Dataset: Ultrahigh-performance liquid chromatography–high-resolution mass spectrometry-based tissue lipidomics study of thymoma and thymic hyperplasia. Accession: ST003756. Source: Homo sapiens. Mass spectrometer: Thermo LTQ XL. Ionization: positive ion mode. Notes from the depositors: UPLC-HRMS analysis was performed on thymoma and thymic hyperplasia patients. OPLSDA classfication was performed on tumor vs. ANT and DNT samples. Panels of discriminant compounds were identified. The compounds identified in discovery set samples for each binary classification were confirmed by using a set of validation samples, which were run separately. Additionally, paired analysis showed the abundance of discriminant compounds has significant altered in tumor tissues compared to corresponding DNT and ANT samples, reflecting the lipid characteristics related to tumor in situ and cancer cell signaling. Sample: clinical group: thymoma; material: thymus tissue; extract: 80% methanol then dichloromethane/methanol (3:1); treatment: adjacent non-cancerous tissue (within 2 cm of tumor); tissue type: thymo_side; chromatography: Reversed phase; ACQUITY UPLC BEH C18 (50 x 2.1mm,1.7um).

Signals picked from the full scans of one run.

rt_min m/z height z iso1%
8.47 198.263 3.7e4 - -
8.47 832.581 2.4e4 1 60
8.47 800.534 1.8e4 - -
8.47 760.859 1.4e4 2 52
8.47 762.538 1.1e4 - -
8.47 932.621 1.0e4 - -
8.47 1144.927 9.3e3 - -
8.47 761.756 7.4e3 - -
8.47 761.799 7.3e3 - -
8.47 142.026 7.2e3 - -
8.47 754.534 7.0e3 - -
8.49 760.473 2.1e4 3 77
8.49 761.489 1.5e4 - -
8.49 796.586 1.4e4 - -
8.49 810.720 1.2e4 - -
8.49 761.470 1.1e4 - -
8.49 706.575 6.5e3 - -
8.50 760.450 2.5e4 - -
8.50 761.691 1.3e4 - -
8.50 731.644 1.2e4 - -
8.50 760.843 1.1e4 2 79
8.50 198.345 6.9e3 - -
8.50 780.059 5.9e3 - -
8.52 810.645 6.8e4 1 44
8.52 811.631 4.3e4 - -
8.52 810.555 3.3e4 - -
8.52 786.640 2.2e4 - -
8.52 200.138 2.0e4 - -
8.52 735.609 1.3e4 - -
8.52 731.578 1.3e4 - -
8.52 734.493 1.1e4 - -
8.52 761.420 8.8e3 - -
8.52 760.845 8.5e3 2 66
8.52 734.652 7.8e3 - -
8.53 809.652 7.3e4 - -
8.53 760.648 6.1e4 - -
8.53 736.596 1.5e4 - -
8.53 125.107 1.4e4 - -
8.53 760.830 1.0e4 2 55
8.53 762.660 1.0e4 - -
8.53 839.625 9.6e3 - -
8.53 761.473 9.5e3 - -
8.53 811.545 9.1e3 - -
8.53 783.610 8.5e3 - -
8.53 764.557 8.1e3 - -
8.53 244.191 7.0e3 - -
8.53 784.565 6.0e3 - -
8.55 760.725 2.0e4 - -
8.55 746.570 1.2e4 - -
8.55 735.534 1.2e4 - -
8.55 819.607 1.1e4 - -
8.55 849.558 9.7e3 - -
8.55 760.806 9.4e3 - -
8.55 760.934 6.7e3 - -
8.56 636.547 2.5e4 - -
8.56 761.522 2.3e4 - -
8.56 795.572 1.4e4 - -
8.56 384.336 1.3e4 - -
8.56 810.493 1.3e4 - -
8.56 772.548 1.2e4 - -
8.56 811.531 9.0e3 - -
8.56 120.044 6.9e3 - -
8.56 241.505 6.4e3 - -
8.58 452.482 2.7e4 1 31
8.58 811.570 2.2e4 - -
8.58 810.685 1.5e4 - -
8.58 761.697 1.3e4 - -
8.58 907.609 1.3e4 - -
8.58 779.560 6.6e3 - -
8.59 174.128 7.0e3 - -
8.59 137.046 6.2e3 - -
8.61 198.272 2.9e4 - -
8.61 818.603 2.6e4 - -
8.61 761.665 2.0e4 - -
8.61 782.605 1.3e4 - -
8.61 639.495 9.3e3 - -
8.61 238.095 7.3e3 - -
8.62 811.676 1.1e4 - -
8.62 655.469 8.6e3 - -
8.62 762.631 8.2e3 - -
8.62 763.527 8.0e3 - -
8.62 767.688 7.9e3 - -
8.62 315.434 7.3e3 - -
8.62 283.645 6.0e3 - -
8.64 582.593 4.9e4 1 35
8.64 761.547 2.2e4 - -
8.64 662.572 1.7e4 1 39
8.64 793.063 7.8e3 - -
8.64 772.613 7.5e3 - -
8.64 189.097 6.8e3 - -
8.64 198.349 6.7e3 - -
8.64 227.164 6.5e3 - -
8.65 760.480 1.3e4 - -
8.65 700.563 8.5e3 - -
8.65 280.264 7.3e3 - -
8.65 384.361 6.5e3 - -
8.67 429.328 1.2e4 - -
8.67 702.551 1.0e4 - -
8.68 757.596 3.4e4 - -
8.68 198.268 3.2e4 - -
8.68 906.607 2.2e4 - -
8.68 431.411 9.5e3 - -
8.68 726.524 9.5e3 - -
8.70 794.621 9.9e3 - -
8.70 618.229 8.5e3 - -
8.70 780.637 6.7e3 - -
8.71 786.481 2.8e4 - -
8.71 800.540 1.5e4 - -
8.71 760.704 1.4e4 - -
8.71 701.548 9.9e3 - -
8.71 315.425 7.2e3 - -
8.71 611.184 7.0e3 - -
8.71 267.983 6.5e3 - -
8.73 786.550 6.7e4 - -
8.73 786.668 6.0e4 1 65
8.73 786.470 2.9e4 - -
8.73 200.137 2.2e4 - -
8.73 760.652 2.0e4 - -
8.73 787.728 1.8e4 - -
8.73 786.342 1.5e4 2 93
8.73 787.438 1.0e4 - -
8.73 780.237 7.2e3 - -
8.73 793.079 6.8e3 - -
8.73 241.497 6.4e3 - -
8.74 810.646 3.5e4 1 34
8.74 789.627 3.4e4 - -
8.74 810.627 3.2e4 - -
8.74 786.447 2.4e4 2 54
8.74 786.761 2.3e4 1 53
8.74 786.395 2.0e4 3 184
8.74 786.810 1.8e4 1 65
8.74 1169.940 1.4e4 - -
8.74 787.881 1.3e4 - -
8.74 214.090 1.2e4 - -
8.74 784.648 9.0e3 - -
8.74 193.360 8.6e3 - -
8.76 809.584 5.2e4 - -
8.76 824.554 3.9e4 - -
8.76 692.522 2.4e4 - -
8.76 787.719 2.0e4 - -
8.76 798.091 1.8e4 - -
8.76 786.920 1.8e4 1 49
8.76 786.388 1.6e4 2 78
8.76 786.299 1.6e4 2 127
8.76 760.682 1.5e4 - -
8.76 196.778 1.4e4 - -
8.76 786.287 1.4e4 2 108
8.76 789.172 1.2e4 - -
8.76 786.112 9.3e3 - -
8.76 826.563 6.8e3 - -
8.77 196.653 4.0e4 2 19
8.77 787.552 3.3e4 - -
8.77 787.740 1.9e4 - -
8.77 786.321 1.9e4 - -
8.77 196.903 1.8e4 - -
8.77 783.575 1.3e4 - -
8.77 412.777 1.3e4 - -
8.77 805.572 1.3e4 2 103
8.77 786.265 1.2e4 - -
8.77 786.212 1.1e4 - -
8.77 786.251 1.0e4 - -
8.77 786.994 9.8e3 - -
8.77 787.936 9.2e3 - -
8.77 785.088 9.1e3 - -
8.77 786.968 8.1e3 - -
8.77 618.221 7.6e3 - -
8.77 821.623 7.6e3 - -
8.77 942.561 7.5e3 - -
8.77 1171.942 6.4e3 - -
8.79 198.271 3.5e4 - -
8.79 785.598 2.3e4 - -
8.79 902.568 1.9e4 - -
8.79 788.659 1.7e4 - -
8.79 786.349 1.6e4 2 85
8.79 870.550 1.5e4 1 52
8.79 786.333 1.2e4 2 117
8.79 786.237 1.2e4 - -
8.79 786.219 1.2e4 - -
8.79 787.157 9.1e3 - -
8.79 198.191 8.0e3 - -
8.79 731.629 7.9e3 - -
8.79 104.107 7.7e3 - -
8.79 773.589 7.6e3 - -
8.80 760.611 6.7e4 - -
8.80 760.558 6.5e4 1 42
8.80 810.569 2.5e4 1 48
8.80 800.547 1.5e4 - -
8.80 384.357 1.2e4 - -
8.80 788.773 8.7e3 - -
8.80 735.603 7.2e3 - -
8.82 200.140 2.6e4 - -
8.82 761.627 2.2e4 - -
8.82 786.358 1.6e4 3 204
8.82 811.647 1.4e4 - -
8.82 732.554 6.9e3 - -
8.82 524.652 6.4e3 - -
8.83 786.734 3.1e4 - -
8.83 760.526 1.7e4 - -
8.83 787.453 1.3e4 - -
8.83 787.354 1.1e4 - -
8.83 786.273 1.1e4 - -
8.83 874.573 1.0e4 - -
8.83 618.229 8.4e3 - -
8.83 782.611 8.2e3 - -
8.83 761.544 8.1e3 - -
8.83 787.407 7.7e3 - -
8.83 810.551 6.5e3 - -
8.83 231.116 6.2e3 - -
8.85 786.785 1.6e4 1 65
8.85 811.658 1.3e4 - -
8.85 786.306 1.3e4 - -
8.85 786.877 1.1e4 - -
8.85 688.527 9.2e3 - -
8.86 786.823 2.1e4 - -
8.86 1170.942 1.2e4 1 46
8.86 429.327 1.2e4 - -
8.86 965.981 1.1e4 - -
8.86 754.567 1.1e4 - -
8.86 693.525 9.9e3 - -
8.86 760.489 8.8e3 - -
8.86 577.501 8.6e3 - -
8.86 788.688 8.4e3 - -
8.88 786.717 2.7e4 1 46
8.88 200.136 2.6e4 - -
8.88 787.521 1.9e4 - -
8.88 786.853 1.6e4 - -
8.88 787.892 9.5e3 - -
8.88 662.571 6.9e3 - -
8.89 786.530 6.4e4 - -
8.89 764.559 1.8e4 1 69
8.89 786.418 1.6e4 - -
8.89 577.487 1.0e4 - -
8.89 790.627 8.7e3 - -
8.91 540.534 2.3e4 1 40
8.91 429.331 1.5e4 - -
8.91 760.636 1.2e4 - -
8.91 768.604 9.8e3 - -
8.91 151.035 9.7e3 - -
8.91 903.571 9.7e3 - -
8.91 740.522 8.5e3 - -
8.91 780.635 6.8e3 - -
8.91 198.185 6.6e3 - -
8.91 852.506 5.9e3 - -
8.92 810.652 3.2e4 - -
8.92 785.586 1.9e4 - -
8.92 800.539 1.4e4 - -
8.92 794.620 1.1e4 - -
8.92 783.580 7.8e3 - -
8.92 315.429 7.6e3 - -
8.92 773.589 6.9e3 - -
8.92 184.073 6.2e3 - -
8.95 786.777 1.9e4 1 68
8.95 728.603 1.6e4 1 47
8.95 810.572 1.4e4 - -
8.95 965.989 1.2e4 - -
8.95 854.573 9.3e3 - -
8.95 787.823 8.5e3 1 69
8.95 762.614 8.4e3 - -
8.95 786.199 6.7e3 - -
8.95 192.141 6.6e3 - -
8.97 786.658 5.9e4 1 54
8.97 786.710 4.0e4 1 53
8.97 786.506 3.9e4 1 47
8.97 786.367 1.7e4 2 63
8.97 786.925 1.4e4 2 105
8.97 787.474 1.3e4 3 72
8.97 627.514 9.9e3 - -
8.97 760.652 9.7e3 - -
8.97 627.498 8.4e3 - -
8.97 786.971 7.9e3 - -
8.97 218.139 7.7e3 - -
8.97 786.182 7.2e3 - -
8.97 787.053 6.6e3 - -
8.98 786.537 6.6e4 1 46
8.98 786.681 6.1e4 1 48
8.98 883.608 2.0e4 - -
8.98 787.694 2.0e4 - -
8.98 787.723 1.8e4 1 42
8.98 786.407 1.7e4 - -
8.98 759.611 1.3e4 - -
8.98 797.589 1.2e4 - -
8.98 786.998 1.0e4 2 155
8.98 200.132 8.7e3 - -
8.98 734.550 6.1e3 - -
9.00 750.591 1.9e4 - -
9.00 786.425 1.8e4 3 131
9.00 825.557 1.6e4 - -
9.00 786.823 1.6e4 1 41
9.00 428.337 1.1e4 - -
9.00 787.777 1.1e4 - -
9.00 786.242 9.4e3 - -
9.00 884.523 6.4e3 - -
9.01 786.516 4.1e4 - -
9.01 200.140 1.4e4 - -
9.01 811.657 1.1e4 - -
9.01 786.944 8.1e3 - -
9.03 882.605 3.1e4 - -
9.03 659.543 1.5e4 - -
9.03 786.308 9.9e3 - -
9.03 810.669 8.7e3 - -
9.03 786.984 8.4e3 - -
9.03 596.524 6.8e3 - -
9.04 768.593 2.1e4 - -
9.04 793.049 8.5e3 - -
9.04 786.904 8.0e3 - -
9.04 786.933 7.0e3 - -
9.06 384.337 1.4e4 - -
9.06 786.289 9.7e3 - -
9.06 735.591 9.3e3 - -
9.06 798.625 7.2e3 - -
9.07 787.557 2.2e4 - -
9.07 760.556 2.0e4 - -
9.07 768.525 1.8e4 - -
9.07 760.625 1.5e4 - -
9.07 787.486 1.3e4 - -
9.07 627.510 9.3e3 - -
9.07 792.585 7.1e3 - -
9.07 157.134 6.4e3 - -
9.07 819.609 6.1e3 - -
9.07 787.050 6.0e3 - -
9.07 933.623 5.9e3 - -
9.09 787.727 1.1e4 - -
9.09 747.562 9.6e3 - -
9.09 242.176 6.9e3 - -
9.12 660.556 1.0e4 - -
9.12 142.026 8.0e3 - -
9.12 768.509 6.6e3 - -
9.12 852.506 6.5e3 - -
9.13 429.392 6.1e3 - -
9.15 658.540 3.3e4 - -
9.15 797.623 3.0e4 - -
9.15 786.709 1.7e4 - -
9.15 662.572 9.2e3 - -
9.15 786.798 8.3e3 - -
9.15 796.549 7.6e3 - -
9.15 628.502 7.0e3 - -
9.17 735.629 2.4e4 - -
9.17 812.599 2.1e4 - -
9.17 758.606 2.0e4 - -
9.17 786.742 1.3e4 - -
9.17 970.556 1.2e4 - -
9.17 786.444 1.1e4 - -
9.17 684.556 9.7e3 - -
9.17 718.512 7.5e3 - -
9.18 768.532 1.7e4 - -
9.18 760.564 1.3e4 - -
9.18 769.595 1.2e4 - -
9.18 787.509 8.8e3 - -
9.18 814.638 7.2e3 - -
9.20 198.264 2.3e4 - -
9.20 764.546 1.1e4 - -
9.20 785.596 1.0e4 - -
9.20 790.538 8.7e3 - -
9.20 783.580 7.3e3 - -
9.21 718.607 1.3e4 - -
9.21 721.584 1.3e4 - -
9.23 134.987 5.9e3 - -
9.24 791.581 1.9e4 - -
9.24 552.534 1.7e4 - -
9.24 768.604 6.8e3 - -
9.24 798.539 6.0e3 - -
9.26 787.632 3.7e4 - -
9.26 787.572 3.4e4 - -
9.26 786.534 1.9e4 - -
9.26 429.314 1.0e4 - -
9.26 965.953 8.6e3 - -
9.27 760.567 1.3e4 - -
9.29 741.563 5.9e3 - -
9.30 384.337 1.3e4 1 36
9.32 787.681 1.1e4 - -
9.33 820.620 4.2e4 1 51
9.33 786.544 1.7e4 - -
9.33 273.494 9.2e3 - -
9.35 786.569 5.1e4 1 47
9.35 747.600 2.0e4 - -
9.35 790.588 1.3e4 - -
9.35 605.526 1.1e4 - -
9.35 791.543 9.0e3 - -
9.35 785.653 7.9e3 - -
9.37 787.585 3.3e4 - -
9.37 793.567 2.8e4 - -
9.37 198.261 2.5e4 - -
9.37 965.982 9.1e3 - -
9.38 790.616 1.3e4 - -
9.38 740.560 1.0e4 - -
9.40 786.647 2.7e4 1 71
9.40 688.206 1.1e4 - -
9.40 622.540 1.0e4 - -
9.41 200.138 1.6e4 - -
9.41 603.507 1.4e4 - -
9.41 758.623 8.0e3 - -
9.41 786.732 6.9e3 - -
9.41 675.676 6.7e3 - -
9.41 605.505 6.6e3 - -
9.43 770.576 2.2e4 - -
9.43 786.496 1.1e4 - -
9.43 794.628 9.8e3 - -
9.43 606.531 6.7e3 - -
9.44 783.573 9.4e3 - -
9.44 878.552 7.2e3 - -
